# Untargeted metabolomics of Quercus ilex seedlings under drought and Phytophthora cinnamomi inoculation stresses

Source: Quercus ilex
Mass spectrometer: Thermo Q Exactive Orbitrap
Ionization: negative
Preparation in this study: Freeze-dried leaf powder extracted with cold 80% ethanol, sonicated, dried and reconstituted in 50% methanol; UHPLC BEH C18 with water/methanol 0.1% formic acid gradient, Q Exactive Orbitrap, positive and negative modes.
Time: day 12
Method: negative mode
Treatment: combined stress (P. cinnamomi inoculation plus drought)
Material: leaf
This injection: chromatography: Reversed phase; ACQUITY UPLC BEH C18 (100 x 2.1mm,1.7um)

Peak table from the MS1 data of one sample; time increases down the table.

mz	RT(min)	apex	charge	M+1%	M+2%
421.113	4.22	1.3e6	1	24	-
347.077	4.22	1.1e6	-	-	-
499.086	4.22	1.1e6	-	-	-
801.079	4.22	1.1e6	1	40	-
645.122	4.22	9.8e5	-	-	-
178.051	4.22	9.8e5	-	-	-
469.097	4.22	8.4e5	-	-	-
575.119	4.22	5.7e5	-	-	-
691.128	4.22	5.7e5	-	-	-
745.140	4.22	5.7e5	-	-	-
400.036	4.22	5.2e5	-	-	-
650.073	4.22	4.6e5	2	61	-
423.091	4.22	4.6e5	-	-	-
447.114	4.22	4.5e5	-	-	-
181.087	4.24	1.5e6	-	-	-
329.088	4.24	1.2e6	-	-	-
527.028	4.24	7.2e5	2	46	-
375.093	4.24	4.9e5	-	-	-
543.171	4.24	4.3e5	1	30	-
395.192	4.25	3.8e6	1	16	-
437.109	4.25	3.2e6	1	19	-
551.039	4.25	2.3e6	2	45	-
581.091	4.25	1.3e6	-	-	-
597.107	4.25	1.1e6	1	30	16
297.025	4.25	7.3e5	-	-	-
519.090	4.25	6.8e5	1	23	-
443.026	4.25	6.4e5	-	-	-
339.072	4.25	5.7e5	-	-	-
369.082	4.25	5.4e5	-	-	-
551.101	4.25	5.2e5	-	-	-
189.077	4.25	4.8e5	-	-	-
225.077	4.25	4.7e5	-	-	-
511.203	4.26	3.1e6	1	22	-
603.070	4.26	2.7e6	2	56	-
483.078	4.26	2.3e6	-	-	-
501.183	4.26	1.1e6	-	-	-
302.107	4.26	9.3e5	-	-	-
161.082	4.26	8.5e5	-	-	-
721.163	4.26	8.0e5	-	-	-
353.088	4.26	7.7e5	-	-	-
341.087	4.26	7.6e5	-	-	-
433.089	4.26	4.4e5	-	-	-
144.045	4.28	4.2e6	1	10	-
377.088	4.28	3.3e6	1	20	-
181.051	4.28	2.3e6	1	8	-
439.161	4.28	2.2e6	-	-	-
321.119	4.28	1.4e6	-	-	-
256.023	4.28	8.5e5	-	-	-
389.088	4.28	7.3e5	-	-	-
864.190	4.28	7.0e5	2	83	-
457.171	4.28	6.7e5	-	-	-
784.075	4.28	4.6e5	-	-	-
647.198	4.29	1.4e6	-	-	-
652.133	4.29	1.2e6	2	67	-
407.135	4.29	9.4e5	1	20	-
584.106	4.29	9.4e5	2	80	-
325.093	4.29	8.0e5	-	-	-
963.175	4.29	7.8e5	1	46	-
746.094	4.29	6.0e5	2	85	-
431.155	4.31	1.6e6	-	-	-
858.066	4.31	9.5e5	2	114	-
451.218	4.31	8.1e5	-	-	-
593.130	4.31	8.0e5	1	28	-
403.124	4.31	5.9e5	-	-	-
121.029	4.32	3.0e6	1	8	-
469.171	4.32	2.9e6	1	23	-
219.124	4.32	1.1e6	-	-	-
542.034	4.32	9.5e5	2	56	-
148.077	4.32	9.1e5	-	-	-
436.088	4.32	7.7e5	-	-	-
485.091	4.32	6.1e5	-	-	-
465.104	4.32	5.4e5	-	-	-
285.134	4.33	1.9e6	-	-	-
291.012	4.33	8.9e5	-	-	-
611.068	4.33	8.9e5	2	66	-
689.151	4.33	7.3e5	-	-	-
391.161	4.33	6.4e5	-	-	-
382.114	4.35	3.1e6	1	19	-
285.061	4.35	2.2e6	-	-	-
551.081	4.35	2.0e6	1	23	-
175.061	4.35	1.9e6	-	-	-
347.134	4.35	1.8e6	-	-	-
527.234	4.35	1.5e6	1	24	-
407.098	4.35	8.7e5	-	-	-
521.090	4.35	7.5e5	1	21	-
485.145	4.35	5.7e5	1	24	84
753.130	4.35	5.2e5	-	-	-
445.135	4.36	2.7e6	-	-	-
567.096	4.36	2.1e6	1	25	-
511.109	4.36	1.7e6	-	-	-
822.100	4.36	1.1e6	2	86	-
635.042	4.36	9.2e5	2	69	-
489.080	4.36	9.2e5	-	-	-
827.123	4.36	9.0e5	-	-	-
259.119	4.36	8.7e5	-	-	-
417.140	4.36	7.4e5	-	-	-
463.180	4.36	5.9e5	-	-	-
165.019	4.37	2.0e6	-	-	-
525.219	4.37	1.8e6	1	23	-
413.166	4.37	1.4e6	-	-	-
358.130	4.37	5.0e5	-	-	-
461.112	4.37	4.9e5	-	-	-
451.218	4.39	3.1e6	1	24	-
539.140	4.39	1.4e6	-	-	-
541.169	4.39	9.1e5	-	-	-
511.179	4.39	8.6e5	-	-	-
650.073	4.39	8.0e5	2	82	-
643.058	4.39	5.9e5	1	34	-
745.175	4.39	5.0e5	-	-	-
447.114	4.39	4.4e5	-	-	-
579.151	4.40	3.0e6	1	32	-
425.145	4.40	2.6e6	1	26	-
523.167	4.40	2.0e6	-	-	-
677.208	4.40	1.2e6	1	36	-
385.056	4.40	9.5e5	-	-	-
455.156	4.40	7.6e5	-	-	-
175.097	4.40	7.2e5	-	-	-
353.088	4.40	6.8e5	-	-	-
807.094	4.40	6.2e5	2	89	-
449.109	4.42	1.7e6	-	-	-
535.086	4.42	9.0e5	-	-	-
285.098	4.42	8.1e5	-	-	-
495.114	4.42	7.4e5	-	-	-
365.145	4.42	5.7e5	-	-	-
435.093	4.42	5.7e5	-	-	-
555.229	4.42	4.6e5	-	-	-
483.114	4.43	4.3e6	1	21	-
391.125	4.43	2.3e6	-	-	-
409.060	4.43	2.1e6	-	-	-
686.065	4.43	1.4e6	2	74	-
652.133	4.43	8.6e5	1	42	-
729.146	4.45	4.2e6	1	37	13
395.192	4.45	3.0e6	-	-	-
393.177	4.45	2.9e6	1	18	-
384.145	4.45	2.4e6	1	21	-
453.119	4.45	1.8e6	-	-	-
501.183	4.45	1.8e6	-	-	-
175.061	4.45	1.6e6	-	-	-
453.068	4.45	1.6e6	-	-	-
307.009	4.45	8.8e5	-	-	-
247.024	4.45	8.1e5	-	-	-
181.051	4.45	5.7e5	-	-	-
288.999	4.45	4.9e5	-	-	-
449.203	4.45	4.4e5	-	-	-
325.093	4.46	3.3e6	1	16	-
538.056	4.46	2.0e6	2	52	-
417.141	4.46	1.1e6	-	-	-
576.053	4.46	1.1e6	-	-	-
401.088	4.46	6.7e5	-	-	-
347.125	4.46	6.0e5	1	22	-
215.092	4.46	5.1e5	-	-	-
355.103	4.47	3.8e6	1	17	-
508.101	4.47	1.2e6	2	43	-
543.193	4.47	1.1e6	1	18	-
436.088	4.47	1.0e6	-	-	-
419.156	4.47	9.3e5	-	-	-
401.109	4.47	7.7e5	-	-	-
395.135	4.47	7.6e5	-	-	-
573.182	4.47	7.2e5	1	27	-
429.104	4.47	6.1e5	-	-	-
335.114	4.47	4.8e5	-	-	-
451.219	4.49	3.2e6	1	20	-
597.107	4.49	8.3e5	2	65	-
361.093	4.49	6.8e5	-	-	-
625.141	4.49	6.3e5	-	-	-
261.088	4.50	2.8e6	1	13	-
593.130	4.50	1.2e6	1	32	-
259.072	4.50	8.4e5	-	-	-
305.078	4.50	6.1e5	-	-	-
601.054	4.50	5.4e5	-	-	-
451.088	4.50	4.9e5	-	-	-
591.154	4.50	4.5e5	-	-	-
609.052	4.50	4.4e5	2	58	-
527.028	4.50	4.4e5	-	-	-
469.005	4.51	1.8e6	1	25	-
369.082	4.51	8.7e5	-	-	-
587.057	4.51	8.2e5	-	-	-
645.122	4.53	4.2e6	1	34	-
691.128	4.53	1.8e6	-	-	-
613.112	4.53	1.4e6	-	-	-
623.141	4.53	1.2e6	-	-	-
419.098	4.53	5.7e5	-	-	-
631.203	4.53	5.1e5	-	-	-
409.171	4.53	4.8e5	-	-	-
695.070	4.53	4.7e5	-	-	-
91.460	4.53	4.6e5	-	-	-
373.093	4.53	4.5e5	-	-	-
300.109	4.54	3.6e6	-	-	-
576.127	4.54	3.2e6	2	67	-
525.218	4.54	3.0e6	1	24	-
415.137	4.54	1.9e6	-	-	-
413.166	4.54	1.8e6	1	15	-
389.088	4.54	1.7e6	1	21	-
575.119	4.54	1.4e6	-	-	-
491.123	4.54	1.1e6	-	-	-
341.124	4.54	9.5e5	-	-	-
379.161	4.54	7.5e5	-	-	-
389.145	4.54	6.4e5	-	-	-
545.125	4.54	5.5e5	-	-	-
459.151	4.56	3.3e6	1	20	-
663.062	4.56	2.8e6	2	52	-
471.151	4.56	2.4e6	1	26	-
437.073	4.56	1.2e6	-	-	-
662.055	4.56	5.6e5	2	93	-
455.177	4.56	5.1e5	-	-	-
241.108	4.57	1.5e6	-	-	-
125.024	4.57	1.5e6	-	-	-
436.088	4.57	9.1e5	-	-	-
552.017	4.57	7.1e5	-	-	-
195.066	4.57	6.8e5	-	-	-
433.075	4.57	6.0e5	-	-	-
618.039	4.57	5.6e5	2	63	-
423.106	4.57	5.2e5	-	-	-
517.156	4.57	5.0e5	-	-	-
551.039	4.58	3.7e6	2	60	-
153.019	4.58	3.2e6	-	-	-
429.104	4.58	3.1e6	1	16	-
229.069	4.58	2.4e6	-	-	-
259.059	4.58	1.6e6	-	-	-
571.203	4.58	1.6e6	-	-	-
333.119	4.58	1.5e6	-	-	-
409.150	4.58	1.1e6	-	-	-
466.028	4.58	9.3e5	2	38	-
553.213	4.58	7.6e5	-	-	-
439.161	4.58	7.1e5	1	22	-
383.098	4.58	5.4e5	-	-	-
323.033	4.60	2.1e6	-	-	-
327.052	4.60	1.8e6	-	-	-
215.035	4.60	1.7e6	-	-	-
617.050	4.60	1.2e6	2	72	-
217.050	4.60	1.2e6	-	-	-
387.130	4.60	8.3e5	-	-	-
407.156	4.60	7.6e5	-	-	-
391.101	4.60	6.2e5	-	-	-
181.051	4.60	5.4e5	-	-	-
497.094	4.60	4.9e5	-	-	-
327.072	4.61	3.8e6	1	16	-
467.119	4.61	2.4e6	-	-	-
521.164	4.61	7.2e5	-	-	-
539.177	4.61	6.6e5	1	27	-
519.171	4.61	4.4e5	-	-	-
485.188	4.62	2.3e6	1	23	-
583.164	4.62	2.2e6	1	22	-
599.180	4.62	1.8e6	1	22	-
611.068	4.62	1.4e6	2	70	-
377.124	4.62	1.0e6	-	-	-
469.171	4.62	9.7e5	-	-	-
355.124	4.62	7.2e5	-	-	-
168.989	4.62	6.2e5	-	-	-
473.166	4.62	5.5e5	-	-	-
403.065	4.64	4.3e6	1	19	-
387.049	4.64	2.7e6	1	16	-
357.059	4.64	2.2e6	-	-	-
501.177	4.64	1.0e6	1	27	-
287.056	4.64	9.9e5	-	-	-
239.056	4.64	9.1e5	-	-	-
469.150	4.64	9.0e5	-	-	-
453.103	4.64	8.7e5	-	-	-
325.048	4.64	7.7e5	-	-	-
179.035	4.64	6.9e5	-	-	-
435.129	4.64	6.6e5	-	-	-
1017.210	4.64	5.9e5	-	-	-
333.192	4.64	5.7e5	-	-	-
211.025	4.64	5.0e5	-	-	-
429.140	4.65	3.2e6	1	19	-
112.981	4.65	2.0e6	-	-	-
587.198	4.65	1.3e6	1	38	-
499.161	4.65	1.2e6	1	31	-
491.123	4.65	9.6e5	-	-	-
411.187	4.65	8.1e5	-	-	-
285.134	4.65	8.0e5	-	-	-
435.093	4.65	7.0e5	-	-	-
508.101	4.65	6.4e5	2	57	-
639.169	4.65	6.3e5	-	-	-
535.086	4.65	6.0e5	-	-	-
521.203	4.65	5.7e5	-	-	-
609.181	4.65	5.6e5	-	-	-
505.097	4.65	4.3e5	-	-	-
395.192	4.67	2.5e6	-	-	-
517.190	4.67	1.1e6	-	-	-
289.166	4.67	1.0e6	-	-	-
303.087	4.67	7.1e5	-	-	-
159.066	4.67	6.9e5	-	-	-
579.172	4.67	6.1e5	-	-	-
201.113	4.67	6.1e5	-	-	-
413.166	4.68	1.2e6	1	14	-
511.203	4.68	7.0e5	-	-	-
490.987	4.68	6.1e5	-	-	-
533.187	4.69	3.6e6	1	25	-
425.015	4.69	1.4e6	-	-	-
363.120	4.69	1.4e6	-	-	-
471.172	4.69	1.2e6	1	18	39
547.086	4.69	1.0e6	-	-	-
177.019	4.69	8.7e5	-	-	-
423.166	4.69	8.1e5	-	-	-
467.213	4.69	7.1e5	-	-	-
300.999	4.69	6.0e5	-	-	-
313.056	4.69	5.7e5	-	-	-
438.994	4.69	4.9e5	-	-	-
399.035	4.71	3.1e6	-	-	-
325.093	4.71	3.0e6	1	21	-
351.129	4.71	2.9e6	-	-	-
189.077	4.71	2.8e6	-	-	-
465.122	4.71	2.5e6	-	-	-
495.208	4.71	2.2e6	1	24	-
163.040	4.71	1.7e6	-	-	-
865.198	4.71	1.4e6	1	43	-
517.096	4.71	1.1e6	-	-	-
119.050	4.71	1.1e6	-	-	-
387.106	4.71	8.7e5	-	-	-
553.191	4.71	5.5e5	-	-	-
509.165	4.71	5.4e5	-	-	-
197.045	4.71	5.4e5	-	-	-
491.145	4.71	4.9e5	-	-	-
645.124	4.71	4.4e5	-	-	-
435.129	4.72	4.2e6	1	25	-
463.182	4.72	3.0e6	1	21	-
553.154	4.72	2.7e6	1	22	-
569.170	4.72	2.7e6	1	18	29
361.093	4.72	2.3e6	1	22	-
181.051	4.72	1.7e6	-	-	-
481.135	4.72	1.1e6	1	19	-
325.114	4.72	1.1e6	-	-	-
341.087	4.72	9.4e5	-	-	-
455.177	4.72	8.9e5	-	-	-
451.088	4.72	7.2e5	-	-	-
152.043	4.72	6.9e5	-	-	-
471.151	4.72	5.6e5	-	-	-
195.030	4.72	5.4e5	-	-	-
363.130	4.72	5.3e5	-	-	-
480.091	4.72	5.1e5	-	-	-
527.065	4.73	3.1e6	2	51	-
415.138	4.73	2.9e6	1	18	-
107.050	4.73	1.8e6	-	-	-
459.151	4.73	1.1e6	-	-	-
442.157	4.73	9.6e5	-	-	-
475.145	4.73	7.7e5	-	-	-
355.103	4.73	7.0e5	-	-	-
315.120	4.73	6.2e5	-	-	-
497.096	4.73	5.7e5	-	-	-
545.125	4.73	4.5e5	-	-	-
441.189	4.75	2.8e6	1	23	30
591.187	4.75	2.0e6	1	40	-
431.119	4.75	1.0e6	-	-	-
545.166	4.75	9.2e5	1	24	-
437.146	4.75	9.0e5	-	-	-
468.208	4.75	7.3e5	-	-	-
439.086	4.75	6.9e5	-	-	-
529.178	4.75	6.1e5	-	-	-
393.177	4.76	3.8e6	-	-	-
353.122	4.76	2.1e6	-	-	-
333.119	4.76	1.8e6	-	-	-
377.181	4.76	9.4e5	-	-	-
391.122	4.76	9.3e5	-	-	-
611.180	4.76	9.1e5	-	-	-
239.129	4.76	9.0e5	-	-	-
421.112	4.76	8.2e5	-	-	-
595.165	4.76	7.9e5	-	-	-
461.165	4.76	7.4e5	-	-	-
113.557	4.76	4.7e5	-	-	-
112.418	4.76	4.7e5	-	-	-
337.105	4.76	4.6e5	-	-	-
555.172	4.76	4.4e5	-	-	-
225.077	4.77	3.3e6	-	-	-
112.982	4.77	2.1e6	-	-	-
679.202	4.77	1.1e6	1	40	-
199.098	4.77	1.1e6	-	-	-
453.177	4.77	8.6e5	-	-	-
385.056	4.77	7.5e5	-	-	-
583.203	4.77	7.0e5	-	-	-
387.129	4.77	6.5e5	-	-	-
407.155	4.77	6.0e5	-	-	-
121.029	4.77	5.5e5	-	-	-
467.156	4.77	4.8e5	-	-	-
265.075	4.79	2.5e6	-	-	-
637.138	4.79	1.8e6	-	-	-
395.192	4.79	1.7e6	1	19	-
113.061	4.79	7.1e5	-	-	-
305.124	4.79	5.6e5	-	-	-
409.060	4.80	2.2e6	-	-	-
329.088	4.80	1.8e6	-	-	-
443.080	4.80	7.5e5	-	-	-
398.088	4.80	5.7e5	-	-	-
523.203	4.82	4.1e6	-	-	-
401.145	4.82	3.8e6	1	20	-
209.082	4.82	2.7e6	-	-	-
443.156	4.82	2.1e6	1	20	-
662.055	4.82	1.3e6	2	74	-
405.081	4.82	9.9e5	-	-	-
621.198	4.82	9.2e5	-	-	-
609.146	4.82	8.5e5	-	-	-
399.093	4.82	7.5e5	-	-	-
173.045	4.82	7.4e5	-	-	-
471.172	4.82	6.6e5	-	-	-
377.088	4.82	5.5e5	-	-	-
435.070	4.82	5.5e5	-	-	-
627.229	4.83	4.2e6	1	30	7
541.192	4.83	3.0e6	1	27	-
417.140	4.83	2.1e6	-	-	-
515.138	4.83	1.8e6	-	-	-
